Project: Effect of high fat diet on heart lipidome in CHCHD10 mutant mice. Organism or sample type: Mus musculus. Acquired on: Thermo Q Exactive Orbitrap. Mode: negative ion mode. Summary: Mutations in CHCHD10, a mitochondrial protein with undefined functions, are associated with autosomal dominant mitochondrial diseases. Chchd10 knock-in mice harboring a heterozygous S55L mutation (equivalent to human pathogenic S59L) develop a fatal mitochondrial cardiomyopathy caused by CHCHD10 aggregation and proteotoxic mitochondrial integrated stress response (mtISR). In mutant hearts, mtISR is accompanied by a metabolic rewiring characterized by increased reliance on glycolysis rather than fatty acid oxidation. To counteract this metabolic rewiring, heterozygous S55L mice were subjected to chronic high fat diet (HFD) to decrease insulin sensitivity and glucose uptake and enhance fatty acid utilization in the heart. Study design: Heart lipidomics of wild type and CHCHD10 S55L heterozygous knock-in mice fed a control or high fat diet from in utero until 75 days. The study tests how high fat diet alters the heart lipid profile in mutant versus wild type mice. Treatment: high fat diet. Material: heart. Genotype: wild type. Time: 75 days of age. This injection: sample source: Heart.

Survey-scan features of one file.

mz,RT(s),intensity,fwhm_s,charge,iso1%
1235.7479,1228,6.0e5,24,1,74
863.5540,1228,5.2e5,13,1,41
887.5539,1228,4.9e5,14,1,59
1239.7810,1228,4.2e5,16,1,69
938.5513,1228,3.6e5,14,1,49
1344.1189,1228,3.3e5,8,1,97
914.5512,1228,3.2e5,13,1,49
868.6449,1228,3.2e5,10,1,55
911.6522,1228,3.0e5,27,1,47
1368.1179,1228,2.9e5,7,1,108
982.5384,1228,8.5e4,20,1,66
1263.7791,1228,7.3e4,20,1,76
954.5260,1228,6.2e4,12,-,-
1000.5237,1228,6.1e4,13,1,36
904.7453,1229,1.1e5,8,1,72
955.5405,1229,9.1e4,16,1,55
930.5260,1229,7.7e4,9,-,-
845.5516,1229,7.3e4,10,-,-
724.5192,1230,2.9e5,12,1,62
709.4586,1230,1.8e5,8,1,45
876.7154,1230,1.7e5,7,1,66
890.7271,1230,1.7e5,9,1,67
819.6312,1230,1.6e5,6,-,-
934.6565,1230,1.2e5,10,1,64
1006.5394,1230,8.3e4,13,-,-
736.5668,1232,2.0e5,9,1,64
751.6215,1232,1.8e5,9,1,43
689.4017,1232,9.7e4,8,1,56
746.5139,1232,9.1e4,30,-,-
1303.7347,1232,8.9e4,10,1,90
842.6296,1232,8.0e4,16,-,-
858.7201,1232,7.8e4,9,1,74
699.4302,1232,7.6e4,8,-,-
662.5132,1232,7.5e4,5,-,-
627.4895,1233,8.6e4,7,-,-
1347.1355,1233,7.6e4,9,-,-
931.5404,1233,7.6e4,21,-,-
595.5439,1233,7.2e4,8,-,-
725.3797,1233,7.0e4,7,-,-
659.5572,1233,6.4e4,10,-,-
842.5903,1233,6.2e4,7,-,-
1016.7265,1234,2.8e5,8,1,61
712.5662,1234,2.8e5,9,-,-
916.5640,1234,1.4e5,13,1,61
867.5869,1234,7.8e4,21,-,-
707.5278,1234,6.5e4,7,-,-
984.5511,1234,6.2e4,12,-,-
848.5776,1235,5.0e5,13,1,57
889.5700,1235,1.9e5,10,1,46
940.5668,1235,1.0e5,13,1,47
652.5463,1235,8.6e4,13,-,-
762.6041,1236,5.5e5,10,1,54
873.5825,1236,1.9e5,16,-,-
790.5765,1236,1.6e5,9,1,45
870.6580,1236,1.3e5,9,1,55
826.5613,1236,7.3e4,22,-,-
715.4168,1236,7.1e4,6,-,-
735.4750,1236,6.9e4,12,-,-
662.5737,1237,3.5e5,13,1,46
590.5507,1237,3.5e5,9,1,42
758.5713,1237,3.3e5,12,1,61
679.5638,1237,3.1e5,13,1,37
797.5899,1237,2.7e5,10,-,-
788.6177,1237,1.6e5,10,1,63
862.5516,1237,9.9e4,5,-,-
1022.7362,1237,9.5e4,8,1,53
1195.7543,1237,7.1e4,15,1,82
902.7297,1237,6.5e4,6,-,-
957.5578,1237,6.1e4,8,-,-
822.6029,1239,2.9e5,12,1,43
1007.7007,1239,1.5e5,8,1,46
1058.6985,1239,1.3e5,9,1,65
777.6370,1239,9.3e4,10,-,-
980.6816,1239,9.3e4,7,-,-
850.6090,1240,1.9e5,10,-,-
808.5856,1240,1.4e5,9,-,-
945.6156,1240,1.2e5,7,1,43
936.6699,1240,1.1e5,10,1,67
928.6271,1241,5.3e5,10,1,56
877.6293,1241,3.9e5,10,1,44
844.6459,1241,1.9e5,5,1,47
1201.7671,1241,1.9e5,20,1,64
1371.1350,1241,9.6e4,12,-,-
944.7044,1241,9.3e4,9,-,-
908.5338,1241,9.0e4,9,1,40
1010.6405,1241,8.7e4,9,-,-
996.6161,1241,8.6e4,8,1,78
889.6689,1241,8.5e4,8,1,55
959.6429,1241,7.0e4,6,-,-
678.5617,1241,6.5e4,8,-,-
944.6007,1241,6.3e4,8,-,-
847.6459,1242,6.4e5,9,-,-
1383.8735,1242,4.2e5,9,1,87
1591.2522,1242,4.1e5,8,1,87
774.5815,1242,3.9e5,8,1,52
688.5886,1242,3.5e5,13,1,47
993.6503,1242,3.3e5,10,1,66
872.6834,1242,3.1e5,9,1,51
770.5325,1242,2.6e5,8,1,39
705.5795,1242,2.3e5,10,1,48
